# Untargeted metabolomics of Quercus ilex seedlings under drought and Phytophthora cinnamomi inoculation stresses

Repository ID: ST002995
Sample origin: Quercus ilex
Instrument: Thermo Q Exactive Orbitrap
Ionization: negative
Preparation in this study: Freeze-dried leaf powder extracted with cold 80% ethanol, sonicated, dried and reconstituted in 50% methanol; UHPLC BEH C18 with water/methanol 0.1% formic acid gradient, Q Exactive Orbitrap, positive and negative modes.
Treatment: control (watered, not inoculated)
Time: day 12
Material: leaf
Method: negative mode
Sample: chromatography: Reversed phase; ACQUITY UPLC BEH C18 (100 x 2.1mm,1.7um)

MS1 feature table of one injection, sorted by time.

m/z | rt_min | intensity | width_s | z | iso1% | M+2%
497.1301 | 5.19 | 6.5e6 | 2 | 1 | 26 | 5
199.0975 | 5.19 | 5.2e6 | 3 | 1 | 11 | -
441.0825 | 5.19 | 4.6e6 | 3 | 1 | 25 | -
611.1226 | 5.19 | 3.0e6 | 2 | 1 | 27 | 8
565.1172 | 5.19 | 2.0e6 | 2 | 1 | 22 | -
371.0981 | 5.19 | 1.9e6 | 3 | 1 | 18 | -
555.0743 | 5.19 | 1.2e6 | 2 | 1 | 27 | -
451.1244 | 5.20 | 2.2e6 | 3 | 1 | 21 | -
463.1471 | 5.20 | 1.7e6 | 3 | 1 | 28 | -
509.1296 | 5.20 | 1.4e6 | 3 | 1 | 26 | -
207.9311 | 5.20 | 8.9e5 | 71 | - | - | -
417.0439 | 5.20 | 5.7e6 | 3 | 1 | 19 | 4
151.0399 | 5.20 | 4.8e6 | 5 | - | - | -
553.2135 | 5.20 | 3.3e6 | 3 | 1 | 24 | -
477.1121 | 5.21 | 1.4e6 | 2 | 1 | 22 | -
535.2029 | 5.21 | 1.2e6 | 3 | 1 | 25 | -
403.1608 | 5.21 | 6.2e6 | 3 | 1 | 21 | 3
627.2293 | 5.21 | 2.1e6 | 3 | 1 | 37 | 9
581.2234 | 5.21 | 2.0e6 | 3 | 1 | 33 | -
301.0354 | 5.21 | 1.0e6 | 3 | 1 | 17 | -
471.1484 | 5.21 | 9.8e5 | 3 | 1 | 28 | -
165.0556 | 5.22 | 6.9e6 | 3 | 1 | 10 | -
445.1691 | 5.22 | 2.2e6 | 3 | 1 | 22 | -
597.2188 | 5.22 | 1.2e6 | 3 | 1 | 31 | -
329.0665 | 5.22 | 9.5e5 | 3 | - | - | -
271.1551 | 5.22 | 8.3e5 | 3 | - | - | -
433.1714 | 5.22 | 2.4e6 | 3 | 1 | 22 | -
216.9283 | 5.22 | 9.1e5 | 8 | - | - | -
551.2134 | 5.22 | 8.4e5 | 2 | 1 | 35 | -
371.1344 | 5.23 | 1.6e6 | 3 | 1 | 20 | -
357.0614 | 5.23 | 4.5e6 | 3 | 1 | 18 | -
549.1723 | 5.23 | 2.6e6 | 3 | 1 | 32 | -
471.0544 | 5.23 | 2.1e6 | 3 | 1 | 24 | -
403.0669 | 5.23 | 1.7e6 | 3 | 1 | 19 | -
479.2134 | 5.23 | 1.6e6 | 3 | 1 | 21 | -
567.2079 | 5.23 | 1.1e6 | 3 | 1 | 36 | -
497.2241 | 5.23 | 1.0e6 | 4 | 1 | 22 | -
91.0036 | 5.24 | 6.6e6 | 8 | - | - | -
305.1141 | 5.24 | 9.9e5 | 2 | 1 | 18 | -
399.1294 | 5.24 | 9.1e5 | 3 | 1 | 23 | -
142.9750 | 5.24 | 8.1e5 | 130 | - | - | -
413.1452 | 5.25 | 6.7e6 | 3 | 1 | 21 | -
259.1662 | 5.25 | 1.9e6 | 3 | 1 | 14 | -
391.1608 | 5.25 | 1.6e6 | 3 | 1 | 21 | -
527.1379 | 5.25 | 1.2e6 | 3 | 1 | 25 | -
231.0273 | 5.25 | 9.5e5 | 3 | - | - | -
507.1127 | 5.25 | 8.0e5 | 3 | - | - | -
441.1612 | 5.25 | 5.3e6 | 3 | 1 | 18 | -
112.9819 | 5.25 | 2.7e6 | 10 | - | - | -
203.1289 | 5.25 | 2.3e6 | 3 | 1 | 13 | -
391.1034 | 5.25 | 1.7e6 | 3 | 1 | 20 | -
617.1126 | 5.25 | 1.3e6 | 3 | 1 | 33 | -
119.0501 | 5.25 | 1.0e6 | 3 | - | - | -
339.1559 | 5.25 | 8.2e5 | 4 | - | - | -
509.2235 | 5.26 | 5.1e6 | 3 | 1 | 26 | -
477.1037 | 5.26 | 3.9e6 | 3 | 1 | 25 | -
393.1765 | 5.26 | 3.8e6 | 8 | 1 | 20 | -
505.0965 | 5.26 | 1.5e6 | 3 | 1 | 24 | -
361.1403 | 5.26 | 3.5e6 | 3 | 1 | 21 | -
112.9818 | 5.26 | 2.5e6 | 12 | - | - | -
475.1328 | 5.26 | 1.4e6 | 3 | 1 | 26 | -
447.1508 | 5.26 | 1.2e6 | 3 | 1 | 21 | -
407.1457 | 5.26 | 9.1e5 | 3 | 1 | 26 | 16
186.1134 | 5.27 | 3.0e6 | 3 | 1 | 8 | -
495.1509 | 5.27 | 1.7e6 | 3 | 1 | 29 | 23
427.1818 | 5.27 | 1.5e6 | 3 | 1 | 25 | -
605.1659 | 5.27 | 1.4e6 | 3 | 1 | 38 | -
305.1604 | 5.27 | 1.3e6 | 3 | 1 | 15 | -
447.1870 | 5.27 | 8.7e5 | 3 | 1 | 25 | -
393.1557 | 5.28 | 3.1e6 | 4 | 1 | 21 | -
327.1083 | 5.28 | 9.5e5 | 3 | - | - | -
485.1877 | 5.28 | 7.1e6 | 2 | 1 | 22 | -
273.0979 | 5.28 | 2.1e6 | 5 | 1 | 15 | -
201.1131 | 5.28 | 2.0e6 | 3 | 1 | 10 | -
465.1765 | 5.28 | 1.7e6 | 2 | 1 | 26 | -
579.1926 | 5.28 | 1.3e6 | 3 | 1 | 25 | -
419.1710 | 5.28 | 1.1e6 | 2 | 1 | 20 | -
553.1743 | 5.28 | 1.0e6 | 2 | 1 | 20 | -
371.0746 | 5.28 | 8.0e5 | 6 | - | - | -
100.9335 | 5.29 | 5.2e6 | 3 | - | - | -
433.1139 | 5.29 | 2.9e6 | 4 | 1 | 20 | -
449.1087 | 5.29 | 2.3e6 | 3 | 1 | 26 | 22
415.1244 | 5.29 | 1.6e6 | 3 | 1 | 21 | -
539.2343 | 5.29 | 1.1e6 | 3 | 1 | 25 | -
309.0745 | 5.29 | 1.1e6 | 4 | 1 | 12 | 26
289.0829 | 5.29 | 1.1e6 | 3 | - | - | -
723.1714 | 5.29 | 8.4e5 | 3 | 1 | 44 | -
605.1861 | 5.29 | 1.4e6 | 3 | 1 | 37 | -
565.2499 | 5.29 | 1.1e6 | 3 | 1 | 30 | -
115.0034 | 5.29 | 8.6e5 | 8 | - | - | -
481.1352 | 5.30 | 1.6e6 | 3 | 1 | 27 | -
559.1797 | 5.30 | 9.3e5 | 3 | 1 | 38 | -
589.1687 | 5.30 | 1.8e6 | 3 | 1 | 30 | -
491.1922 | 5.30 | 1.6e6 | 3 | 1 | 29 | -
453.1611 | 5.30 | 9.8e5 | 3 | - | - | -
591.1328 | 5.31 | 4.6e6 | 3 | 1 | 29 | -
511.2393 | 5.31 | 3.8e6 | 4 | - | - | -
677.2926 | 5.31 | 1.3e6 | 2 | 1 | 33 | -
547.1565 | 5.31 | 1.2e6 | 3 | 1 | 32 | -
91.0036 | 5.31 | 6.5e6 | 3 | 1 | 4 | -
444.0928 | 5.31 | 9.7e5 | 3 | 1 | 33 | -
450.1977 | 5.32 | 5.2e6 | 3 | 1 | 19 | 5
151.0399 | 5.32 | 4.5e6 | 92 | - | - | -
505.1381 | 5.32 | 3.7e6 | 3 | 1 | 26 | -
519.1532 | 5.32 | 3.6e6 | 3 | 1 | 28 | -
569.1828 | 5.32 | 1.6e6 | 3 | 1 | 27 | -
387.2018 | 5.32 | 1.2e6 | 2 | 1 | 19 | -
305.0877 | 5.32 | 1.0e6 | 2 | - | - | -
532.1241 | 5.32 | 9.3e5 | 3 | 1 | 28 | -
108.3039 | 5.32 | 8.7e5 | 3 | - | - | -
553.1670 | 5.32 | 2.7e6 | 3 | - | - | -
512.2421 | 5.32 | 9.4e5 | 4 | 1 | 25 | -
363.1296 | 5.33 | 1.0e6 | 3 | - | - | -
315.0721 | 5.33 | 8.5e5 | 3 | - | - | -
379.1974 | 5.33 | 7.9e5 | 3 | - | - | -
511.1445 | 5.33 | 1.0e6 | 3 | 1 | 27 | -
495.2083 | 5.33 | 1.0e6 | 3 | 1 | 22 | -
735.1303 | 5.34 | 2.2e6 | 3 | 2 | 77 | -
331.1218 | 5.34 | 1.5e6 | 3 | 1 | 19 | -
787.2665 | 5.35 | 2.9e6 | 3 | 1 | 48 | 12
521.2018 | 5.35 | 1.9e6 | 3 | 1 | 30 | -
635.1964 | 5.35 | 8.5e5 | 3 | 1 | 33 | -
211.0611 | 5.35 | 8.2e5 | 3 | - | - | -
499.1797 | 5.35 | 7.7e6 | 4 | 1 | 21 | -
507.2078 | 5.35 | 2.7e6 | 3 | 1 | 25 | -
579.1927 | 5.35 | 1.3e6 | 3 | 1 | 26 | -
483.1631 | 5.35 | 1.3e6 | 5 | 1 | 23 | -
100.9335 | 5.36 | 6.0e6 | 6 | - | - | -
337.1267 | 5.36 | 4.0e6 | 3 | 1 | 17 | -
461.1665 | 5.36 | 3.6e6 | 3 | 1 | 22 | -
110.9757 | 5.36 | 2.7e6 | 2 | - | - | -
463.2548 | 5.36 | 1.8e6 | 3 | 1 | 24 | -
91.0036 | 5.36 | 5.4e6 | 6 | - | - | -
553.1751 | 5.36 | 4.4e6 | 2 | 1 | 21 | 5
649.1903 | 5.36 | 2.6e6 | 3 | 1 | 32 | 10
537.1590 | 5.36 | 2.4e6 | 3 | 1 | 20 | -
665.2062 | 5.36 | 1.9e6 | 3 | 1 | 31 | -
619.2008 | 5.36 | 1.5e6 | 3 | 1 | 31 | -
587.1898 | 5.36 | 1.3e6 | 3 | 1 | 29 | 63
421.1626 | 5.36 | 1.2e6 | 4 | 1 | 23 | -
259.1105 | 5.36 | 1.2e6 | 3 | 1 | 16 | 37
475.1588 | 5.36 | 1.1e6 | 3 | 1 | 20 | 31
321.1105 | 5.36 | 9.3e5 | 3 | 1 | 21 | -
449.2029 | 5.37 | 1.2e6 | 6 | - | - | -
641.1357 | 5.38 | 1.3e6 | 3 | 1 | 30 | -
879.2145 | 5.38 | 1.1e6 | 3 | 1 | 53 | 16
387.1659 | 5.38 | 8.8e5 | 3 | - | - | -
581.1869 | 5.38 | 8.7e5 | 3 | 1 | 31 | -
449.1087 | 5.38 | 1.5e6 | 3 | 1 | 25 | 21
235.0222 | 5.38 | 1.4e6 | 3 | - | - | -
401.1086 | 5.38 | 1.3e6 | 3 | 1 | 19 | -
363.1447 | 5.39 | 7.1e6 | 4 | 1 | 20 | 3
437.2399 | 5.39 | 1.6e6 | 3 | 1 | 23 | -
403.1607 | 5.39 | 1.1e6 | 3 | 1 | 21 | -
361.1402 | 5.39 | 1.0e6 | 3 | 1 | 23 | -
463.1717 | 5.39 | 8.5e5 | 4 | 1 | 23 | -
257.0642 | 5.40 | 3.8e6 | 3 | 1 | 10 | 82
85.0658 | 5.40 | 3.6e6 | 3 | 1 | 6 | -
359.1346 | 5.40 | 2.9e6 | 3 | 1 | 17 | -
157.0505 | 5.40 | 2.4e6 | 3 | - | - | -
493.1928 | 5.40 | 1.4e6 | 4 | 1 | 26 | 52
189.0768 | 5.40 | 7.9e6 | 3 | 1 | 8 | -
377.1815 | 5.40 | 7.8e6 | 5 | 1 | 18 | 3
113.0607 | 5.40 | 3.1e6 | 3 | 1 | 9 | -
537.1974 | 5.40 | 2.5e6 | 3 | 1 | 30 | -
115.0399 | 5.40 | 2.0e6 | 3 | 1 | 9 | -
483.0910 | 5.40 | 1.8e6 | 3 | 1 | 19 | -
427.1814 | 5.40 | 1.5e6 | 3 | 1 | 20 | -
477.1130 | 5.40 | 1.3e6 | 3 | 1 | 21 | -
575.1379 | 5.40 | 1.0e6 | 3 | 1 | 32 | -
129.0557 | 5.40 | 9.2e5 | 3 | - | - | -
441.1763 | 5.40 | 8.9e5 | 3 | 1 | 23 | -
413.1452 | 5.41 | 4.4e6 | 3 | 1 | 22 | 4
373.0538 | 5.41 | 3.6e6 | 3 | 1 | 20 | -
605.1276 | 5.41 | 1.2e6 | 2 | 1 | 29 | -
405.2127 | 5.41 | 9.3e5 | 3 | 1 | 29 | -
505.1929 | 5.41 | 3.0e6 | 3 | 1 | 26 | -
453.1015 | 5.41 | 2.8e6 | 3 | 1 | 18 | -
377.1239 | 5.41 | 1.5e6 | 4 | 1 | 22 | -
227.1288 | 5.41 | 1.3e6 | 3 | 1 | 16 | -
543.1272 | 5.41 | 1.2e6 | 3 | 1 | 28 | 32
257.0456 | 5.41 | 1.2e6 | 3 | 1 | 13 | -
389.1242 | 5.41 | 9.7e5 | 3 | 1 | 23 | -
433.1138 | 5.42 | 5.2e6 | 3 | 1 | 26 | -
503.2117 | 5.42 | 2.4e6 | 3 | 1 | 21 | -
461.2393 | 5.42 | 1.0e6 | 3 | 1 | 28 | -
78.9590 | 5.42 | 2.5e6 | 71 | - | - | -
241.1445 | 5.42 | 1.3e6 | 3 | 1 | 15 | -
675.2081 | 5.42 | 9.1e5 | 3 | 1 | 38 | -
663.1830 | 5.42 | 8.7e5 | 3 | 1 | 40 | -
305.1141 | 5.43 | 4.7e6 | 3 | 1 | 17 | -
527.1381 | 5.43 | 1.1e6 | 3 | 1 | 18 | -
421.1139 | 5.43 | 2.9e6 | 3 | 1 | 22 | -
479.2134 | 5.43 | 1.2e6 | 3 | - | - | -
481.0987 | 5.43 | 9.4e5 | 3 | 1 | 23 | -
535.1066 | 5.44 | 3.4e6 | 3 | 1 | 24 | -
665.2067 | 5.44 | 2.1e6 | 2 | 1 | 30 | 10
619.2008 | 5.44 | 2.1e6 | 2 | 1 | 30 | 10
547.1570 | 5.44 | 1.1e6 | 3 | 1 | 33 | -
467.1188 | 5.44 | 8.9e5 | 3 | 1 | 22 | -
